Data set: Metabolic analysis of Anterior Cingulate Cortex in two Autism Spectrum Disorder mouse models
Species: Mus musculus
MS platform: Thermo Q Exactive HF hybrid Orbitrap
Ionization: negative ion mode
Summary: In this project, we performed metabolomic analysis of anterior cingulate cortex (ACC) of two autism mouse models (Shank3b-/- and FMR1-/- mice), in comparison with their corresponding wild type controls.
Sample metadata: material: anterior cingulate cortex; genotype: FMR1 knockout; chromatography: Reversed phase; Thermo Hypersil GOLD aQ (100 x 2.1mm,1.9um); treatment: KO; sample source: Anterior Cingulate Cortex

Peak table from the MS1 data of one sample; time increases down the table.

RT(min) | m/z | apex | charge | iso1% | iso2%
16.15 | 757.335 | 5.4e5 | 1 | 68 | 32
16.15 | 862.435 | 3.7e5 | 1 | 65 | -
16.15 | 641.398 | 3.5e5 | 1 | 35 | -
16.15 | 860.506 | 1.8e5 | 1 | 49 | -
16.15 | 190.628 | 1.6e5 | - | - | -
16.15 | 671.388 | 1.3e5 | - | - | -
16.16 | 593.411 | 4.5e5 | 1 | 45 | -
16.16 | 606.430 | 2.8e5 | - | - | -
16.16 | 428.204 | 2.5e5 | - | - | -
16.16 | 697.422 | 2.1e5 | - | - | -
16.16 | 239.060 | 2.0e5 | - | - | -
16.16 | 604.431 | 1.9e5 | - | - | -
16.16 | 115.899 | 1.6e5 | - | - | -
16.16 | 713.379 | 1.5e5 | 1 | 69 | -
16.16 | 591.413 | 1.5e5 | 1 | 51 | -
16.16 | 174.934 | 1.3e5 | - | - | -
16.16 | 723.418 | 1.3e5 | - | - | -
16.16 | 844.514 | 1.2e5 | - | - | -
16.18 | 699.419 | 4.9e5 | - | - | -
16.18 | 744.557 | 4.0e5 | 1 | 55 | -
16.18 | 911.562 | 2.0e5 | - | - | -
16.18 | 596.527 | 1.5e5 | - | - | -
16.18 | 149.009 | 1.4e5 | - | - | -
16.18 | 701.420 | 1.3e5 | - | - | -
16.18 | 991.540 | 1.2e5 | - | - | -
16.20 | 769.505 | 1.2e6 | - | - | -
16.20 | 640.401 | 7.9e5 | - | - | -
16.20 | 851.596 | 6.6e5 | 1 | 72 | 37
16.20 | 699.366 | 5.2e5 | 1 | 57 | -
16.20 | 487.169 | 5.2e5 | 1 | 33 | 19
16.20 | 699.499 | 4.5e5 | 1 | 51 | -
16.20 | 794.548 | 4.2e5 | 1 | 47 | 39
16.20 | 561.421 | 4.1e5 | 1 | 41 | -
16.20 | 758.572 | 3.6e5 | 1 | 54 | -
16.20 | 204.648 | 3.0e5 | - | - | -
16.20 | 379.215 | 2.8e5 | 1 | 29 | -
16.20 | 911.616 | 2.8e5 | 1 | 81 | -
16.20 | 900.598 | 1.8e5 | 1 | 55 | -
16.20 | 818.170 | 1.6e5 | 3 | 100 | -
16.20 | 204.899 | 1.4e5 | - | - | -
16.20 | 755.487 | 1.3e5 | - | - | -
16.20 | 728.529 | 1.3e5 | - | - | -
16.20 | 971.582 | 1.2e5 | 1 | 75 | -
16.20 | 392.235 | 1.2e5 | - | - | -
16.20 | 838.642 | 1.2e5 | - | - | -
16.21 | 804.578 | 7.5e5 | 1 | 48 | 12
16.21 | 605.428 | 6.4e5 | - | - | -
16.21 | 890.525 | 3.0e5 | 1 | 66 | 22
16.21 | 501.184 | 1.5e5 | - | - | -
16.21 | 822.575 | 1.5e5 | 1 | 52 | -
16.21 | 654.415 | 1.4e5 | 1 | 49 | -
16.21 | 732.496 | 1.4e5 | - | - | -
16.21 | 773.620 | 1.3e5 | - | - | -
16.21 | 429.198 | 1.2e5 | - | - | -
16.21 | 698.423 | 1.2e5 | - | - | -
16.21 | 856.608 | 1.2e5 | - | - | -
16.23 | 701.513 | 4.4e5 | 1 | 52 | -
16.23 | 874.471 | 1.2e5 | - | - | -
16.24 | 824.664 | 3.2e5 | 1 | 58 | -
16.24 | 700.421 | 2.6e5 | - | - | -
16.24 | 312.291 | 2.4e5 | - | - | -
16.24 | 932.587 | 2.3e5 | 1 | 51 | -
16.24 | 167.019 | 1.9e5 | - | - | -
16.24 | 916.594 | 1.6e5 | 1 | 44 | -
16.24 | 232.005 | 1.6e5 | - | - | -
16.24 | 819.524 | 1.6e5 | - | - | -
16.24 | 884.682 | 1.4e5 | 1 | 55 | -
16.24 | 772.588 | 1.4e5 | - | - | -
16.24 | 786.604 | 1.2e5 | - | - | -
16.26 | 862.620 | 1.1e6 | 1 | 54 | 14
16.26 | 838.540 | 8.3e5 | 1 | 50 | -
16.26 | 832.516 | 7.5e5 | 1 | 51 | -
16.26 | 750.547 | 7.5e5 | 1 | 43 | 13
16.26 | 832.326 | 3.2e5 | 1 | 32 | -
16.26 | 832.609 | 2.2e5 | 1 | 44 | -
16.28 | 727.531 | 1.6e5 | - | - | -
16.28 | 745.505 | 1.3e5 | - | - | -
16.29 | 621.442 | 1.6e5 | 1 | 50 | -
16.32 | 802.446 | 3.6e5 | 1 | 21 | -
16.32 | 746.514 | 2.2e5 | - | - | -
16.32 | 814.563 | 1.7e5 | 1 | 60 | -
16.35 | 771.933 | 4.0e5 | 2 | 85 | -
16.35 | 854.597 | 1.7e5 | 1 | 39 | -
16.35 | 984.550 | 1.7e5 | - | - | -
16.37 | 801.944 | 3.8e5 | 1 | 48 | -
16.37 | 647.331 | 2.4e5 | - | - | -
16.37 | 115.900 | 1.4e5 | - | - | -
16.37 | 313.079 | 1.2e5 | - | - | -
16.38 | 694.474 | 6.1e5 | 1 | 49 | 17
16.38 | 884.603 | 3.9e5 | 1 | 59 | 23
16.38 | 588.518 | 3.2e5 | 1 | 54 | -
16.38 | 608.526 | 2.1e5 | 1 | 48 | -
16.38 | 625.518 | 2.0e5 | 1 | 52 | -
16.38 | 662.448 | 1.7e5 | 1 | 66 | -
16.38 | 435.134 | 1.4e5 | - | - | -
16.38 | 610.401 | 1.2e5 | - | - | -
16.40 | 598.499 | 3.8e5 | 1 | 48 | 40
16.41 | 728.562 | 1.1e6 | 1 | 45 | 13
16.41 | 700.531 | 9.0e5 | 1 | 37 | 7
16.43 | 795.520 | 4.2e5 | 1 | 46 | -
16.43 | 990.542 | 1.6e5 | - | - | -
16.43 | 809.519 | 1.3e5 | - | - | -
16.44 | 761.584 | 5.7e5 | 1 | 50 | 15
16.46 | 649.554 | 3.6e5 | 1 | 37 | -
16.46 | 742.586 | 2.5e5 | 1 | 46 | -
16.48 | 764.549 | 5.9e5 | 1 | 54 | -
16.48 | 115.945 | 1.3e5 | - | - | -
16.49 | 714.510 | 3.2e5 | 1 | 45 | -
16.49 | 808.516 | 2.6e5 | - | - | -
16.49 | 978.572 | 2.3e5 | 1 | 55 | -
16.49 | 936.509 | 2.1e5 | 1 | 71 | 29
16.49 | 751.459 | 1.9e5 | 1 | 59 | -
16.49 | 804.556 | 1.8e5 | 1 | 55 | -
16.49 | 791.541 | 1.5e5 | - | - | -
16.49 | 826.679 | 1.4e5 | 1 | 55 | -
16.49 | 824.562 | 1.2e5 | - | - | -
16.49 | 914.558 | 1.2e5 | 1 | 47 | -
16.49 | 902.596 | 1.2e5 | - | - | -
16.51 | 850.563 | 5.2e5 | 1 | 29 | -
16.51 | 840.533 | 4.0e5 | 1 | 44 | 39
16.51 | 216.144 | 2.0e5 | - | - | -
16.53 | 836.543 | 6.6e5 | 1 | 48 | -
16.53 | 776.562 | 5.0e5 | 1 | 55 | -
16.54 | 860.604 | 2.9e5 | 1 | 55 | -
16.54 | 780.592 | 1.9e5 | 1 | 48 | -
16.54 | 946.581 | 1.3e5 | - | - | -
16.56 | 931.998 | 1.3e5 | - | - | -
16.57 | 888.626 | 5.1e5 | - | - | -
16.62 | 872.641 | 1.9e5 | 1 | 51 | -
16.64 | 889.630 | 2.7e5 | - | - | -
16.64 | 339.327 | 1.6e5 | - | - | -
16.65 | 787.599 | 1.2e6 | 1 | 48 | 14
16.65 | 885.552 | 8.6e5 | 1 | 53 | 18
16.65 | 788.547 | 1.7e5 | - | - | -
16.65 | 642.488 | 1.3e5 | 1 | 38 | -
16.65 | 165.838 | 1.3e5 | - | - | -
16.67 | 216.854 | 1.4e5 | - | - | -
16.67 | 844.515 | 1.4e5 | 1 | 55 | -
16.68 | 806.555 | 5.2e5 | 1 | 50 | -
16.68 | 163.841 | 1.5e5 | - | - | -
16.70 | 324.040 | 1.3e5 | - | - | -
16.70 | 281.030 | 1.2e5 | - | - | -
16.71 | 906.589 | 2.6e5 | 1 | 50 | 23
16.71 | 645.452 | 1.6e5 | 1 | 38 | -
16.71 | 856.514 | 1.4e5 | 1 | 69 | -
16.73 | 726.547 | 4.3e5 | 1 | 43 | -
16.73 | 951.472 | 1.6e5 | 1 | 64 | 27
16.73 | 808.670 | 1.2e5 | 1 | 60 | -
16.73 | 816.532 | 1.2e5 | - | - | -
16.73 | 856.573 | 6.3e5 | 1 | 55 | 18
16.73 | 826.563 | 2.7e5 | 1 | 56 | 21
16.73 | 868.690 | 2.2e5 | 1 | 66 | -
16.74 | 812.546 | 1.6e5 | 1 | 52 | -
16.74 | 766.544 | 1.3e5 | 1 | 60 | -
16.76 | 210.145 | 1.2e5 | - | - | -
16.79 | 843.589 | 3.2e5 | - | - | -
16.79 | 922.582 | 2.3e5 | - | - | -
16.81 | 923.585 | 1.5e5 | - | - | -
16.82 | 262.032 | 1.9e5 | - | - | -
16.91 | 218.090 | 1.8e5 | - | - | -
16.92 | 236.043 | 1.4e5 | - | - | -
16.93 | 263.045 | 1.2e5 | - | - | -
16.94 | 217.972 | 2.0e5 | - | - | -
16.94 | 218.968 | 1.8e5 | - | - | -
16.94 | 261.963 | 1.7e5 | - | - | -
